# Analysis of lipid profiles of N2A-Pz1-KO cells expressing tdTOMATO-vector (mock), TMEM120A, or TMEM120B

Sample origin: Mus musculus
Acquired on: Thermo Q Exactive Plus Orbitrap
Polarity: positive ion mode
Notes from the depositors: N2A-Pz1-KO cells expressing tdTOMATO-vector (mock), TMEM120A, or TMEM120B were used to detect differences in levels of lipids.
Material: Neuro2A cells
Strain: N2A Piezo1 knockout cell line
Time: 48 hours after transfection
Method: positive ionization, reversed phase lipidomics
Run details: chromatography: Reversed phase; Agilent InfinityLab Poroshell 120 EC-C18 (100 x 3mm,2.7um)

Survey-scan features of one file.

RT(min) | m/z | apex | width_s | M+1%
11.82 | 749.5421 | 3.1e5 | 11 | 42
11.83 | 430.3524 | 1.0e6 | 11 | 23
11.83 | 435.3077 | 5.8e5 | 11 | 29
11.83 | 259.1901 | 2.9e5 | 12 | -
11.83 | 430.3887 | 2.4e5 | 14 | -
11.84 | 343.3679 | 6.1e5 | 11 | 22
11.84 | 399.4304 | 3.3e5 | 17 | -
11.84 | 548.4517 | 3.2e5 | 13 | 35
11.86 | 365.3023 | 1.6e6 | 12 | 21
11.86 | 468.4408 | 1.3e6 | 13 | -
11.86 | 323.2577 | 6.0e5 | 11 | 21
11.86 | 618.4125 | 2.5e5 | 11 | 36
11.87 | 320.2920 | 1.8e6 | 11 | 20
11.87 | 357.3835 | 2.3e5 | 10 | -
11.87 | 413.4462 | 2.1e5 | 17 | -
11.87 | 358.3426 | 1.9e5 | 9 | -
11.90 | 711.8758 | 5.2e5 | 8 | 85
11.90 | 552.4831 | 5.1e5 | 12 | 40
11.91 | 689.8940 | 1.3e6 | 8 | 69
11.91 | 1356.7995 | 1.3e6 | 12 | 80
11.91 | 428.4571 | 1.1e6 | 12 | -
11.91 | 700.8849 | 9.7e5 | 8 | 64
11.91 | 1378.7814 | 7.3e5 | 11 | 74
11.91 | 469.4442 | 3.7e5 | 13 | -
11.91 | 1373.8270 | 2.9e5 | 9 | 78
11.93 | 669.8979 | 3.2e5 | 13 | 95
11.93 | 602.4152 | 3.0e5 | 12 | 38
11.93 | 417.3356 | 2.1e5 | 35 | -
11.94 | 784.5091 | 7.6e5 | 11 | 45
11.94 | 442.4727 | 7.4e5 | 12 | 30
11.96 | 861.3849 | 1.4e6 | 25 | -
11.96 | 875.4005 | 7.1e5 | 24 | 41
11.96 | 342.3556 | 5.2e5 | 10 | -
11.96 | 351.3255 | 3.6e5 | 13 | 24
11.96 | 429.4605 | 3.0e5 | 12 | -
11.97 | 580.4333 | 1.5e6 | 13 | 33
11.97 | 240.2682 | 3.4e5 | 26 | -
11.97 | 1195.2199 | 3.2e5 | 12 | -
11.97 | 610.4437 | 2.9e5 | 13 | 39
11.97 | 574.4673 | 2.6e5 | 12 | 34
11.97 | 612.5555 | 2.4e5 | 8 | 36
11.98 | 508.4569 | 4.8e5 | 11 | 30
11.98 | 578.8680 | 1.9e5 | 9 | -
12.00 | 1175.7018 | 5.9e5 | 13 | 68
12.00 | 381.3358 | 2.1e5 | 16 | -
12.01 | 588.3544 | 1.2e6 | 12 | 55
12.01 | 862.6241 | 8.7e5 | 11 | 53
12.01 | 439.3389 | 6.3e5 | 13 | 30
12.01 | 274.0917 | 6.2e5 | 13 | -
12.01 | 411.3247 | 3.2e5 | 10 | -
12.01 | 405.3679 | 2.2e5 | 11 | -
12.01 | 477.3934 | 2.0e5 | 12 | -
12.01 | 387.3618 | 2.0e5 | 19 | -
12.01 | 479.3152 | 1.9e5 | 12 | -
12.03 | 390.3936 | 1.8e6 | 10 | 24
12.03 | 434.3836 | 9.4e5 | 13 | 25
12.03 | 650.4749 | 8.3e5 | 13 | 34
12.03 | 292.1023 | 7.1e5 | 13 | -
12.03 | 862.3883 | 5.3e5 | 25 | -
12.03 | 388.3587 | 5.1e5 | 18 | 34
12.03 | 376.3780 | 4.2e5 | 12 | 24
12.03 | 792.5744 | 3.7e5 | 16 | -
12.03 | 365.2447 | 3.4e5 | 11 | -
12.03 | 628.4307 | 3.2e5 | 17 | 48
12.03 | 327.3253 | 3.1e5 | 11 | -
12.03 | 599.3453 | 2.7e5 | 14 | 78
12.03 | 343.2629 | 2.5e5 | 10 | 33
12.03 | 700.5715 | 2.3e5 | 10 | -
12.03 | 406.3693 | 2.2e5 | 10 | -
12.04 | 711.6466 | 1.5e6 | 9 | 52
12.04 | 348.3256 | 1.3e6 | 10 | 32
12.04 | 538.3864 | 3.3e5 | 11 | 36
12.04 | 225.2089 | 2.5e5 | 23 | -
12.04 | 376.3205 | 2.3e5 | 12 | -
12.04 | 388.3207 | 2.2e5 | 9 | -
12.04 | 847.3692 | 2.2e5 | 23 | -
12.04 | 353.2809 | 1.9e5 | 12 | -
12.05 | 658.5032 | 1.9e5 | 10 | 50
12.07 | 383.2916 | 4.3e5 | 11 | -
12.07 | 738.5635 | 3.6e5 | 18 | -
12.07 | 691.9110 | 3.0e5 | 11 | -
12.07 | 552.1964 | 2.1e5 | 11 | -
12.07 | 720.4801 | 2.0e5 | 12 | -
12.07 | 793.5777 | 2.0e5 | 17 | -
12.07 | 354.2845 | 1.9e5 | 26 | -
12.08 | 525.5350 | 3.8e5 | 13 | 36
12.08 | 750.5640 | 3.4e5 | 15 | 42
12.08 | 673.5271 | 3.3e5 | 14 | 44
12.08 | 721.5009 | 3.1e5 | 14 | -
12.08 | 342.2479 | 2.0e5 | 10 | -
12.08 | 287.2365 | 1.9e5 | 11 | -
12.10 | 319.2627 | 1.4e6 | 11 | 26
12.10 | 524.3943 | 1.8e5 | 13 | -
12.11 | 580.5294 | 8.5e5 | 8 | 36
12.11 | 594.5451 | 4.1e5 | 8 | 40
12.11 | 464.4305 | 3.9e5 | 12 | -
12.11 | 902.5596 | 2.1e5 | 21 | 52
12.12 | 405.2994 | 3.6e5 | 21 | -
12.12 | 311.2577 | 3.2e5 | 16 | -
12.12 | 692.4127 | 2.5e5 | 9 | -
